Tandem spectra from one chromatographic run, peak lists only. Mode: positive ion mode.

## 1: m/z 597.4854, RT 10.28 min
225.074:999 281.136:285 179.068:279 207.064:279 264.120:271 262.102:143 311.314:141 282.130:138 218.121:120 558.565:119 192.139:118 161.056:116 337.199:110 236.124:108 181.094:97 157.107:89 264.162:89 189.065:87 310.307:87 165.125:82 232.067:81 107.087:80 216.911:80 230.782:80 191.122:79 265.125:76 176.950:75 235.136:74 299.070:74 266.808:73 340.212:73 261.236:72 336.176:72 507.585:72 216.097:70 280.108:70

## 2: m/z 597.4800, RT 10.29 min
225.072:999 207.063:645 264.122:624 282.133:381 163.110:225 192.134:213 488.287:164 154.138:160 197.077:158 189.047:147 124.077:141 239.118:141 355.146:141 372.228:141 283.321:139 104.109:137 208.892:135 338.206:135 246.113:133 495.379:131 262.126:129 284.862:129 249.935:127 147.141:125 263.987:125 167.011:123 165.123:121 595.445:121 161.094:119 179.070:119 237.132:119 265.119:119 161.063:117 193.131:117 258.992:117 299.145:117

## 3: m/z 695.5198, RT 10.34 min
320.151:999 302.144:329 274.141:259 256.129:255 203.120:202 321.144:202 183.074:192 242.825:175 151.025:168 162.906:168 175.028:163 377.218:161 256.821:159 206.131:156 480.115:156 191.145:154 288.947:154 162.994:151 360.196:151 366.220:151 309.165:149 311.289:146 357.879:146 226.951:144 228.142:144 303.148:144 320.194:144 695.511:144 345.255:142 519.461:142 120.141:139 303.304:139 285.131:137 202.161:135 304.132:135 414.297:130

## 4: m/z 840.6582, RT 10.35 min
297.095:999 279.084:683 768.491:227 335.117:220 261.074:213 782.564:192 336.143:190 780.556:187 207.096:182 298.097:171 727.565:171 269.093:168 299.108:166 409.217:166 308.069:161 290.155:159 399.222:159 769.475:159 195.006:157 175.125:152 725.574:150 233.022:147 539.367:147 790.604:147 304.798:140 719.176:140 281.097:138 334.132:138 505.323:138 599.516:138 779.125:138 784.461:138 247.888:136 184.090:131 305.984:131 786.517:131

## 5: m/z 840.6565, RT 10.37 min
297.097:999 279.083:342 298.096:238 146.983:201 205.079:188 235.096:188 783.566:185 780.558:167 261.073:162 409.218:150 781.533:142 597.479:135 226.954:130 336.158:127 215.147:124 401.840:124 599.499:124 769.594:117 207.054:111 316.118:111 540.346:109 356.046:107 233.079:102 595.400:102 217.083:101 770.601:101 199.889:99 309.284:96 723.487:96 101.105:94 117.089:94 541.081:94 782.564:94 295.738:91 333.090:91 336.130:91

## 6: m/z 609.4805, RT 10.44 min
276.120:999 204.138:292 205.139:241 202.118:225 277.128:191 147.117:176 266.137:137 310.309:135 158.098:133 262.018:129 174.124:127 282.281:120 565.596:120 502.321:118 168.130:116 121.063:114 135.079:114 177.125:114 310.271:114 140.069:112 162.905:112 162.994:112 187.117:112 256.022:112 133.098:110 176.067:110 131.046:109 230.118:109 175.104:107 250.138:107 295.143:105 553.357:105 186.897:103 284.805:103 326.354:103 465.252:103

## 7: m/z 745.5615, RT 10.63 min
184.071:999 745.561:349 185.073:266 601.505:227 703.499:209 743.512:178 225.805:175 344.111:169 390.272:166 729.813:166 361.276:164 214.122:162 213.122:155 654.762:149 463.220:142 447.901:137 617.476:137 241.065:133 486.252:133 209.102:130 464.377:128 538.005:128 609.545:126 704.499:126 294.945:122 590.965:122 543.353:119 596.307:119 157.122:117 169.047:117 178.050:117 233.028:117 464.313:117 510.784:117 186.080:115 490.903:115

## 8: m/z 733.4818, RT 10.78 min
733.480:999 184.072:632 235.095:185 279.081:183 353.149:174 297.091:173 731.497:169 281.089:164 668.523:156 730.535:144 621.336:140 313.189:136 329.953:136 190.046:131 216.074:127 289.808:127 181.932:120 674.462:118 526.641:114 248.864:109 520.360:109 185.077:102 196.867:102 215.122:102 364.185:100 380.832:100 506.035:100 563.336:98 224.911:96 249.105:96 295.938:96 388.246:96 561.111:96 561.338:96 667.521:94 301.025:91

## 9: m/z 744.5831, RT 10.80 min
184.073:999 185.074:166 704.472:122 269.238:114 703.472:114 372.172:106 83.059:105 271.195:105 338.270:105 226.949:103 157.021:97 187.133:97 364.026:97 99.074:96 292.188:94 512.364:94 602.508:94 216.918:90 278.051:90 410.870:90 221.215:88 604.526:88 601.524:87 162.996:85 241.070:84 297.040:84 324.029:84 681.482:84 271.972:82 435.224:82 534.752:82 579.095:82 672.605:82 269.995:81 440.199:81 603.076:81

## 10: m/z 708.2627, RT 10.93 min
667.238:999 669.234:378 668.239:353 670.236:202 667.309:199 685.250:168 671.225:130 688.252:124 651.204:109 279.190:105 278.188:102 184.072:83 705.496:81 671.272:70 687.255:69 45.037:68 355.701:66 671.189:66 708.264:66 607.392:65 175.102:64 317.030:64 403.747:64 611.173:64 367.099:63 653.195:63 652.213:62 414.907:61 687.304:61 90.976:60 185.067:60 327.184:60 503.523:60 271.911:60 272.052:60 426.348:60

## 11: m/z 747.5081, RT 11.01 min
747.501:999 184.073:908 251.091:426 361.276:307 667.242:281 744.535:257 95.083:255 687.479:250 252.105:241 703.475:236 269.099:218 745.519:199 93.072:190 98.985:180 186.088:175 258.145:171 704.495:166 592.416:164 125.084:161 131.087:161 133.093:159 209.179:159 213.079:159 79.053:154 268.845:154 308.002:154 650.278:154 120.964:152 173.030:152 442.076:152 628.418:152 630.378:152 94.070:147 80.948:145 575.955:145 605.063:145

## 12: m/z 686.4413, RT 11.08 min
686.448:999 216.920:473 177.049:419 243.290:414 161.074:408 495.394:387 352.907:376 239.033:365 291.983:365 383.248:365 683.279:365 97.117:360 190.124:360 229.971:344 148.006:328 204.912:328 218.920:328 249.023:322 406.216:322 296.902:317 314.872:317 177.139:311 211.171:311 315.218:311 346.998:311 402.367:311 317.874:306 376.306:306 397.101:306 226.954:295 254.993:290 316.886:290 147.009:285 155.108:285 206.897:285 228.926:285

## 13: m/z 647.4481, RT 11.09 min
647.448:999 213.073:495 645.520:347 535.330:343 589.453:343 536.328:321 98.983:211 279.181:211 644.532:208 225.960:205 167.065:202 232.240:195 538.402:195 165.052:192 388.120:192 446.703:192 158.962:189 298.023:189 362.974:189 184.905:186 211.057:183 247.998:183 431.866:183 264.841:180 423.189:180 385.079:176 477.336:176 308.809:173 353.280:170 428.382:170 573.225:170 211.104:167 327.242:167 233.020:164 515.473:164 108.088:161

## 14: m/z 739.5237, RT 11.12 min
269.102:999 270.104:316 308.146:300 184.073:288 253.071:288 251.088:183 201.116:153 308.186:153 331.227:153 115.114:151 350.930:151 176.990:147 226.952:137 107.970:135 49.981:131 181.050:127 183.074:127 289.843:127 162.049:125 441.959:125 349.148:123 407.703:123 169.086:119 309.161:119 325.120:119 378.127:119 449.699:119 101.878:117 133.066:117 163.942:117 468.822:117 677.454:117 353.904:115 252.105:113 570.391:113 215.067:111

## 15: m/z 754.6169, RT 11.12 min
253.070:999 184.073:416 254.071:346 181.049:294 271.081:221 209.078:198 235.056:174 207.061:164 116.876:125 163.075:124 580.702:115 163.116:113 697.482:111 130.065:110 388.298:108 453.874:108 651.536:108 691.136:108 119.082:106 216.919:103 361.274:103 436.049:103 545.288:103 558.931:101 133.086:99 130.935:97 325.091:97 438.505:97 250.140:96 340.044:96 383.193:96 535.367:96 227.205:94 337.206:94 611.530:94 734.576:94

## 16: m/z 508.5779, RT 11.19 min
508.578:999 158.966:81 270.317:61 341.353:50 276.046:46 82.951:45 235.007:44 99.119:42 147.011:42 242.289:42 85.103:41 135.002:41 477.672:41 493.512:41 315.043:40 96.921:39 196.861:39 237.261:39 134.018:38 354.359:38 184.896:38 471.773:38 104.999:37 232.096:37 244.126:36 254.276:36 104.005:36 256.302:36 332.856:36 299.090:35 413.061:35 415.684:35 506.518:35 340.351:34 212.043:34 314.344:34

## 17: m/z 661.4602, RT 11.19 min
661.460:999 549.334:265 550.355:158 225.076:130 489.323:119 601.436:109 226.083:100 176.068:90 190.018:89 659.499:88 659.394:86 172.115:84 659.585:84 116.051:83 162.048:81 256.948:80 288.946:80 378.183:79 393.150:79 185.889:78 258.134:78 396.995:78 377.196:76 402.827:76 264.853:75 438.195:75 160.050:74 232.909:74 528.989:74 133.083:73 179.069:73 216.919:73 261.229:73 225.159:71 341.320:71 386.861:71

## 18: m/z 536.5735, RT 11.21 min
536.573:999 206.899:77 282.276:76 135.003:74 284.294:70 283.278:65 95.085:57 256.120:52 90.083:51 502.478:50 285.297:48 374.370:47 299.302:46 234.103:46 473.321:45 80.947:44 175.044:44 358.967:44 468.554:44 178.110:43 85.105:43 104.003:43 325.319:43 270.312:42 170.157:41 298.011:40 88.973:39 350.221:39 128.956:38 185.890:38 145.995:37 260.148:37 284.335:37 131.999:37 168.071:37 216.080:37

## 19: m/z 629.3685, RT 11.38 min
629.367:999 163.001:146 287.980:115 340.248:115 206.888:110 298.962:110 301.035:104 483.508:104 165.115:102 216.918:102 417.177:101 233.021:98 293.921:96 497.277:96 574.217:96 444.988:94 483.984:94 134.998:93 556.417:90 196.870:86 226.958:86 379.321:86 176.054:83 378.988:83 560.377:83 256.817:82 325.308:82 218.918:80 381.251:80 260.163:77 147.013:75 281.830:75 315.187:75 211.046:74 232.988:74 281.166:74

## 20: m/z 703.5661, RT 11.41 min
184.072:999 701.524:199 342.761:181 703.563:138 185.091:129 220.976:123 162.049:118 199.202:118 147.064:114 184.100:114 216.918:112 594.385:112 158.961:111 165.110:109 425.903:100 449.285:100 594.729:100 140.900:98 104.105:96 301.063:96 354.977:96 362.375:96 170.840:94 173.074:94 430.276:94 498.880:92 140.029:87 177.106:87 364.266:87 559.470:87 280.946:85 196.859:83 270.987:83 316.959:83 449.234:83 155.182:81

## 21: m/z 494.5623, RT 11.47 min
494.564:999 422.394:198 242.285:153 177.048:142 227.105:134 307.095:132 263.080:130 176.070:127 326.870:127 478.451:127 492.572:125 417.031:121 164.028:117 266.759:117 433.336:115 195.139:113 242.839:113 90.976:102 132.982:100 309.751:100 488.359:98 162.056:96 244.123:94 476.192:94 184.883:92 254.297:92 85.103:90 226.264:90 312.947:90 421.235:90 492.307:90 93.073:88 270.319:88 332.185:88 465.473:88 486.682:86

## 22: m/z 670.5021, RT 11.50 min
670.500:999 558.375:177 446.237:118 121.078:87 245.992:84 277.129:81 308.261:79 104.006:77 450.712:75 559.373:74 234.025:69 583.455:68 500.419:66 239.088:64 237.082:62 559.385:62 560.391:62 316.981:61 494.876:61 558.480:61 588.359:61 175.102:60 192.979:60 668.122:60 226.951:59 329.825:59 532.326:59 570.653:59 161.016:58 205.139:58 248.887:58 527.343:58 323.216:57 155.076:55 334.106:54 647.124:54

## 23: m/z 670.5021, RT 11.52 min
670.504:999 558.380:438 559.382:165 446.252:142 277.131:127 283.265:92 560.376:92 506.844:85 101.940:79 115.078:79 281.045:76 205.140:74 297.972:74 87.983:73 131.092:72 263.159:72 273.179:72 295.144:72 558.496:72 122.984:69 275.131:69 276.113:68 334.130:68 622.692:68 633.318:67 202.121:66 270.978:66 433.914:66 174.091:63 500.989:63 407.090:62 534.623:62 651.903:62 206.143:61 295.903:61 391.299:61

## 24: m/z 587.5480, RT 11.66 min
587.547:999 216.919:257 299.004:169 264.268:167 247.012:162 345.140:149 191.191:144 301.198:144 459.331:142 132.987:140 476.313:140 210.057:138 458.241:135 359.143:133 260.138:131 244.935:126 449.239:126 176.068:122 218.924:122 190.112:120 418.258:120 89.046:115 190.018:113 217.075:113 572.276:113 277.115:110 413.430:110 584.011:110 245.007:108 229.955:106 158.966:104 270.258:104 232.973:99 283.277:99 338.948:99 474.299:99

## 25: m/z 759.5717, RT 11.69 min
184.072:999 759.572:620 431.258:139 253.065:126 216.919:125 185.077:124 757.565:124 284.074:95 290.984:89 418.897:86 324.990:83 222.053:81 230.993:81 641.506:81 238.952:80 283.264:77 233.909:75 361.022:75 519.333:75 603.005:75 695.652:75 382.756:74 429.081:74 109.077:71 687.476:71 134.083:70 279.975:70 355.067:70 479.805:70 162.054:69 290.866:69 643.548:69 164.077:68 592.458:68 695.841:68 106.968:67

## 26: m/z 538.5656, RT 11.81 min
536.579:999 282.277:286 492.551:246 256.261:232 481.498:175 158.961:151 245.150:151 270.323:144 176.063:133 283.279:130 343.012:128 371.157:128 135.010:123 238.172:118 257.069:118 360.822:116 501.851:116 499.276:114 215.996:111 197.085:109 230.869:109 251.188:109 536.438:109 184.910:107 123.041:104 285.258:104 322.883:104 347.008:104 427.374:104 436.496:104 502.069:104 218.922:102 462.250:102 284.329:99 493.553:99 210.149:95

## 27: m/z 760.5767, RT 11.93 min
184.073:999 760.570:844 226.953:261 647.452:206 159.862:161 207.169:159 168.030:153 237.063:137 278.102:135 644.517:135 149.048:133 415.832:133 756.904:133 178.055:131 186.069:127 588.479:127 198.979:125 313.877:125 305.165:116 371.172:116 163.002:114 447.804:114 478.009:114 612.745:114 482.789:112 643.527:112 219.101:110 105.004:108 656.793:108 336.903:106 405.106:106 757.577:106 82.039:104 84.028:104 501.919:104 219.007:102

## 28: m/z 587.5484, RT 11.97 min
587.548:999 226.948:73 158.964:70 498.074:50 272.981:50 346.927:50 162.054:48 196.862:47 132.988:45 554.504:45 151.011:41 198.862:40 343.216:40 353.015:40 112.084:39 261.227:38 349.944:38 147.019:38 216.918:38 444.294:38 195.973:37 205.960:37 446.968:37 290.778:36 313.005:36 343.330:36 352.962:36 470.921:36 189.168:36 298.023:36 416.095:36 459.337:36 524.344:36 105.998:35 190.018:35 270.321:35

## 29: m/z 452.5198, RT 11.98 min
452.518:999 216.923:206 188.969:158 80.951:156 104.006:139 213.030:132 193.162:130 228.260:130 283.004:130 90.973:126 337.169:124 450.302:124 50.934:119 147.016:119 213.114:119 210.876:111 210.152:108 284.330:106 436.485:100 390.080:97 364.142:93 263.117:91 263.965:87 393.310:85 395.213:85 134.014:82 253.136:80 196.871:78 438.035:78 354.185:76 171.920:72 189.048:69 450.252:65 155.108:63 184.889:59 226.945:59

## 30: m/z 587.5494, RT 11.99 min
587.550:999 216.920:103 247.976:76 200.863:65 323.152:62 120.002:57 315.917:55 408.074:53 277.119:51 226.947:50 318.999:50 389.229:48 585.445:48 130.158:47 532.286:47 517.240:46 213.919:45 244.851:45 512.931:44 211.004:43 402.192:43 363.168:42 405.103:42 449.224:42 513.327:42 326.818:41 162.997:40 206.891:40 314.044:40 399.954:40 109.076:40 184.892:40 314.870:40 315.967:39 326.164:39 337.955:39

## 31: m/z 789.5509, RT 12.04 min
789.551:999 184.078:406 279.085:364 146.990:212 353.162:194 730.517:190 617.402:170 158.962:157 226.956:155 196.896:153 390.803:153 677.432:153 198.861:146 786.586:146 260.954:144 587.535:144 726.616:142 199.206:140 314.208:140 787.298:140 287.263:137 354.274:137 593.403:137 644.562:137 638.168:135 124.082:131 138.909:129 233.025:129 297.105:129 459.988:129 111.116:126 302.982:126 310.845:124 787.585:124 110.108:122 216.919:122

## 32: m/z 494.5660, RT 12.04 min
494.565:999 87.977:163 145.938:163 230.978:156 247.203:147 162.997:134 364.115:132 242.280:128 212.235:124 435.219:124 226.956:117 91.097:115 231.093:115 104.006:113 226.989:111 258.819:111 147.009:108 311.887:108 260.890:106 202.899:104 364.009:104 491.335:102 246.001:100 308.365:100 437.249:100 180.010:95 135.019:93 215.185:93 287.253:91 371.174:91 435.277:91 492.499:91 351.183:89 430.269:89 227.253:87 457.413:82

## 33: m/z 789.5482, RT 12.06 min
789.545:999 786.573:368 184.074:343 297.098:295 216.919:292 730.530:236 787.578:228 226.949:200 677.415:193 279.087:186 729.527:183 218.922:167 505.262:155 95.088:145 298.100:140 725.563:140 369.013:131 96.056:129 352.902:129 677.463:129 235.100:128 395.936:128 611.903:124 270.000:122 510.268:122 371.159:117 449.294:116 260.944:114 281.086:112 109.107:110 186.083:110 280.091:109 787.671:107 233.078:105 369.239:105 176.063:104

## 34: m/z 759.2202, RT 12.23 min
184.073:999 299.062:808 429.086:341 359.032:328 226.951:286 301.061:229 415.041:212 225.043:211 503.114:196 361.033:181 185.078:161 431.084:160 281.056:159 300.063:157 208.883:155 216.923:151 360.031:135 239.095:128 355.067:128 506.112:114 504.113:112 418.991:110 417.038:106 357.075:104 759.218:102 433.048:101 264.851:97 140.008:95 352.891:95 353.089:95 296.094:93 757.561:91 167.052:90 173.087:90 241.101:90 167.958:87

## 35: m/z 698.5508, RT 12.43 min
253.069:999 309.128:384 209.077:346 181.048:344 226.950:292 207.061:286 254.075:284 225.075:219 163.076:200 271.074:167 310.132:163 327.143:154 158.963:144 190.150:142 106.960:135 284.201:131 153.060:127 207.099:127 281.139:127 695.577:127 383.203:125 115.996:123 93.067:121 106.069:121 182.053:121 236.066:121 368.890:121 337.990:119 190.029:117 191.067:115 132.982:113 149.813:113 303.936:113 133.986:108 235.059:108 336.996:108

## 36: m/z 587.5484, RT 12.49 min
587.546:999 449.246:133 158.964:115 216.928:107 107.973:86 134.017:86 132.988:85 198.856:85 210.920:85 314.071:85 148.034:80 385.164:79 315.938:76 187.039:75 255.978:74 231.989:73 233.026:73 324.894:73 241.257:71 189.012:69 459.335:68 229.952:65 336.334:65 148.936:64 212.038:64 329.042:64 266.851:62 250.924:60 255.231:60 265.959:60 497.116:60 196.868:59 422.155:59 162.049:58 105.014:57 176.067:57

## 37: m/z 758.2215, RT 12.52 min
184.072:999 299.059:687 503.109:374 300.059:278 239.093:230 429.094:216 359.028:200 758.217:191 430.085:184 216.922:179 281.054:177 225.039:163 295.099:156 697.472:156 128.163:149 430.910:147 90.980:145 504.106:145 415.033:144 418.023:131 756.561:128 175.122:126 464.823:126 553.310:126 221.086:122 373.074:122 369.127:120 191.023:119 257.130:119 216.944:115 208.886:113 323.046:113 447.097:113 265.773:112 506.093:110 243.175:108

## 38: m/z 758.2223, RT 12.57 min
184.072:999 299.060:575 355.069:444 415.037:298 167.055:230 429.084:214 503.108:212 239.096:167 225.039:156 185.072:144 237.228:144 98.916:142 233.028:140 239.238:140 216.925:136 226.948:132 435.870:132 90.980:130 221.110:130 336.979:130 522.589:129 74.990:127 114.983:127 276.149:125 489.055:125 80.952:123 274.882:121 255.119:119 756.567:117 239.986:115 459.664:115 758.234:115 221.086:113 571.464:111 246.032:109 302.010:109

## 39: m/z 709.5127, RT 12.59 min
551.328:999 607.390:872 663.452:659 495.266:560 608.396:466 664.462:425 552.326:333 665.451:245 639.484:223 496.261:212 216.922:151 608.460:148 609.392:120 98.924:118 561.938:112 205.108:110 625.416:107 134.021:102 607.979:102 642.519:102 419.899:98 184.076:96 342.997:96 640.510:96 495.376:94 186.099:93 392.108:90 482.837:90 485.010:90 190.022:88 312.783:88 365.942:88 377.177:88 184.973:87 239.057:87 226.952:85

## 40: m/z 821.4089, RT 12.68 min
685.437:999 686.435:463 162.108:319 159.098:226 163.097:215 687.452:192 314.883:168 683.225:149 164.110:144 620.515:144 142.095:142 171.134:142 155.117:140 115.107:138 158.138:136 158.099:131 703.428:131 358.775:129 397.830:129 557.865:129 724.485:129 188.892:127 158.200:125 154.107:123 614.567:123 756.552:123 160.089:121 162.082:121 203.134:121 157.169:118 684.150:118 697.463:116 216.921:114 759.524:114 818.235:114 164.919:110

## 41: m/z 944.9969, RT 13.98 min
176.063:999 527.826:882 822.732:867 651.545:794 118.978:749 615.709:749 745.670:735 631.570:720 793.802:720 177.098:676 224.165:676 560.190:676 513.812:647 596.821:632 618.974:632 699.606:632 337.096:617 533.784:602 739.808:588 925.961:588 432.874:573 733.668:573 709.648:559 747.669:559 758.235:544 809.647:515 620.167:500 722.644:500 792.050:500 798.705:500 770.188:485 678.747:470 783.324:470 253.129:456 683.686:456 814.746:456

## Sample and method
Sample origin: Homo sapiens
Acquired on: maXis
Study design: Cross-sectional and some longitudinal sputum samples from adult patients were profiled by untargeted LC-MS/MS to relate sputum metabolome to disease severity and microbiome. Samples were extracted with ethyl acetate/methanol and with ethanol.
Sample: method: C18 reversed-phase, positive ESI, maXis qTOF; material: sputum
Dataset: Cross Sectional CF Sputum Samples
